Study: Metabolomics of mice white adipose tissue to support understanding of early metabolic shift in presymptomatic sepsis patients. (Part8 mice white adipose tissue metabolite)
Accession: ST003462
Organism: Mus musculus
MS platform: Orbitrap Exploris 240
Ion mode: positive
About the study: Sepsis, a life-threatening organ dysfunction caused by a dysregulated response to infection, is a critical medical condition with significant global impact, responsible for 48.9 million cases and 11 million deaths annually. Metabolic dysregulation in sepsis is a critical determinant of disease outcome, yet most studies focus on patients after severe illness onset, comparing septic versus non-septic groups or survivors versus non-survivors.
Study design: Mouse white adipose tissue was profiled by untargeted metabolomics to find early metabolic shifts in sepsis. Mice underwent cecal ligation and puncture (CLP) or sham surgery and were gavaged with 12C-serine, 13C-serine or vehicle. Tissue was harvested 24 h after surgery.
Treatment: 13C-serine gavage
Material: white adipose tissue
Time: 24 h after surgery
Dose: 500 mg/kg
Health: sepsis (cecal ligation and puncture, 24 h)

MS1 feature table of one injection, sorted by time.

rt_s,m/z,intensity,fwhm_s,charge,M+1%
512,320.243,3.2e5,7,-,-
512,315.135,3.1e5,4,-,-
512,175.112,1.3e5,3,-,-
512,91.054,1.2e5,28,-,-
512,103.075,1.1e5,13,-,-
512,215.164,9.9e4,9,-,-
512,280.162,9.6e4,23,-,-
512,296.899,8.2e4,13,-,-
513,230.211,4.1e5,5,-,-
513,367.245,1.5e5,4,-,-
513,313.237,1.3e5,6,-,-
513,335.220,1.2e5,4,-,-
513,704.009,8.8e4,19,-,-
513,70.065,8.2e4,13,-,-
513,309.242,8.0e4,5,-,-
513,244.191,6.9e4,14,-,-
513,172.170,6.7e4,7,-,-
513,253.215,2.5e5,9,-,-
513,327.253,1.1e5,6,-,-
514,123.092,9.5e4,23,-,-
514,219.195,9.0e4,4,-,-
514,215.126,6.7e4,6,-,-
515,339.216,1.2e5,3,-,-
515,603.370,1.1e5,5,-,-
515,163.148,8.8e4,5,-,-
515,293.211,7.0e4,5,-,-
515,89.964,6.3e4,5,-,-
515,70.073,6.1e4,5,-,-
515,559.343,1.5e5,4,-,-
515,581.356,8.3e4,3,-,-
515,654.333,7.4e4,5,-,-
515,149.961,6.8e4,11,-,-
516,537.330,1.0e5,3,-,-
517,241.216,2.0e5,15,-,-
517,109.065,8.0e4,8,-,-
517,89.071,7.4e4,21,-,-
517,517.779,6.4e4,5,-,-
517,145.967,1.6e5,56,-,-
517,188.128,7.9e4,22,-,-
517,258.214,7.8e4,4,-,-
517,185.154,7.8e4,13,-,-
517,127.075,7.7e4,3,-,-
517,200.165,6.1e4,3,-,-
518,341.305,9.8e4,23,-,-
518,313.330,7.4e4,7,-,-
519,282.279,9.1e4,20,-,-
519,364.834,8.1e4,19,-,-
519,565.567,8.0e4,6,-,-
519,337.246,1.8e5,6,-,-
519,247.167,1.6e5,4,-,-
519,128.107,9.6e4,28,-,-
519,472.780,8.3e4,19,-,-
519,282.204,7.4e4,9,-,-
519,136.990,7.2e4,9,-,-
519,600.698,7.0e4,11,-,-
519,88.022,6.5e4,6,-,-
519,503.822,6.3e4,7,-,-
520,255.123,1.5e5,4,-,-
520,233.190,1.2e5,5,-,-
520,327.253,7.7e4,3,-,-
520,199.133,6.9e4,10,-,-
521,129.055,5.8e5,4,-,-
521,101.060,3.1e5,6,-,-
521,316.321,1.8e5,4,-,-
521,372.893,9.7e4,25,-,-
521,144.065,9.0e4,13,-,-
521,183.174,7.9e4,9,-,-
521,298.207,1.0e5,19,-,-
521,150.027,6.9e4,8,-,-
521,98.079,6.7e4,8,-,-
521,285.298,6.3e4,6,-,-
521,522.753,6.1e4,6,-,-
522,332.279,5.0e5,3,-,-
522,297.242,4.9e5,4,-,-
522,337.235,4.8e5,4,-,-
522,279.232,4.4e5,4,-,-
522,382.295,4.4e5,3,-,-
522,315.253,3.6e5,4,-,-
522,263.889,1.1e5,24,-,-
522,168.102,6.2e4,7,-,-
523,181.159,2.3e5,4,-,-
523,163.148,1.2e5,3,-,-
523,425.774,1.4e5,9,-,-
523,221.190,1.4e5,5,-,-
523,301.141,1.3e5,37,-,-
523,521.328,9.9e4,9,-,-
523,158.096,9.1e4,23,-,-
524,219.174,3.4e5,11,-,-
524,269.248,1.2e5,28,-,-
524,399.235,9.5e4,23,-,-
524,275.258,9.3e4,21,-,-
524,287.149,7.0e4,5,-,-
524,468.390,6.9e4,8,-,-
525,682.290,5.1e5,59,-,-
525,288.253,2.7e5,4,-,-
525,186.185,2.3e5,3,-,-
525,654.259,9.5e4,23,-,-
525,119.085,8.0e4,4,-,-
525,313.957,1.2e5,23,-,-
525,125.032,6.3e4,13,-,-
526,212.201,5.0e5,4,-,-
526,267.172,4.9e5,8,-,-
526,279.204,3.7e5,3,-,-
526,177.127,3.2e5,3,-,-
526,98.984,3.1e5,3,-,-
526,163.075,3.1e5,4,-,-
526,211.109,2.7e5,3,-,-
526,332.292,2.0e5,3,-,-
526,331.284,1.9e5,56,-,-
526,139.112,8.5e4,9,-,-
527,336.931,2.0e5,57,-,-
527,193.122,2.0e5,3,-,-
527,678.338,1.4e5,42,-,-
527,760.578,4.0e5,6,-,-
527,311.314,1.8e5,4,-,-
528,782.570,4.5e5,10,-,-
529,868.656,6.6e5,6,1,67
529,513.244,6.6e5,5,-,-
529,427.327,5.2e5,2,-,-
529,497.272,5.1e5,4,-,-
529,846.610,4.5e5,3,-,-
529,503.290,4.4e5,5,-,-
529,457.358,4.3e5,4,-,-
529,210.668,3.2e5,3,-,-
529,498.257,2.3e5,4,-,-
529,603.213,2.3e5,5,-,-
529,530.283,2.2e5,3,-,-
529,107.588,5.9e5,4,-,-
529,94.292,5.4e5,3,-,-
529,839.640,5.0e5,3,-,-
529,394.303,4.7e5,3,-,-
529,613.169,4.2e5,5,-,-
529,499.265,2.9e5,4,-,-
529,838.633,2.6e5,3,-,-
529,516.268,2.5e5,3,-,-
529,428.333,2.5e5,3,-,-
529,891.041,2.3e5,3,-,-
529,635.150,2.1e5,5,-,-
529,548.452,1.7e5,5,-,-
530,878.546,6.4e5,4,-,-
530,581.232,6.4e5,5,-,-
530,474.354,4.2e5,5,-,-
530,681.997,2.7e5,6,-,-
531,115.039,2.2e5,4,-,-
532,387.214,6.6e5,4,-,-
532,248.258,4.5e5,4,-,-
532,239.070,2.9e5,3,-,-
532,351.099,2.4e5,3,-,-
532,265.216,4.7e5,4,-,-
532,181.049,2.0e5,4,-,-
532,344.186,1.7e5,3,-,-
533,195.102,5.8e5,3,-,-
533,223.096,4.4e5,3,-,-
533,177.091,2.4e5,4,-,-
533,87.084,2.0e5,15,-,-
534,269.247,5.6e5,5,-,-
534,332.292,2.9e5,8,-,-
534,190.077,9.8e4,11,-,-
534,309.119,2.7e5,3,-,-
534,445.276,1.8e5,4,-,-
534,236.072,1.1e5,10,-,-
534,587.366,9.1e4,8,-,-
534,326.146,9.1e4,4,-,-
534,121.101,9.1e4,4,-,-
535,381.298,2.9e5,12,-,-
535,251.128,1.7e5,3,-,-
535,374.326,1.7e5,3,-,-
535,185.081,1.0e5,3,-,-
535,290.926,9.0e4,4,-,-
535,699.265,8.1e4,7,-,-
536,203.128,4.2e5,5,-,-
536,281.173,3.6e5,3,-,-
536,143.070,3.1e5,5,-,-
536,378.249,2.5e5,3,-,-
536,111.044,2.0e5,8,-,-
536,97.065,1.1e5,12,-,-
536,299.062,5.7e5,3,-,-
536,299.079,4.6e5,4,-,-
536,411.094,4.1e5,3,-,-
536,149.045,4.1e5,3,-,-
536,181.071,3.3e5,3,-,-
536,163.061,2.4e5,3,-,-
536,224.063,2.4e5,3,-,-
536,420.154,2.1e5,3,-,-
536,406.138,1.8e5,3,-,-
536,281.051,1.7e5,3,-,-
536,225.060,1.3e5,3,-,-
536,195.174,7.7e4,4,-,-
536,199.126,6.8e4,7,-,-
537,250.178,1.4e5,11,-,-
537,392.287,8.9e4,6,-,-
537,686.439,8.2e4,8,-,-
537,89.071,8.1e4,3,-,-
538,298.877,1.3e5,22,-,-
538,217.106,1.1e5,11,-,-
538,99.080,8.9e4,4,-,-
538,537.535,8.7e4,5,-,-
538,255.158,8.5e4,5,-,-
538,139.112,8.1e4,4,-,-
538,149.961,7.4e4,6,-,-
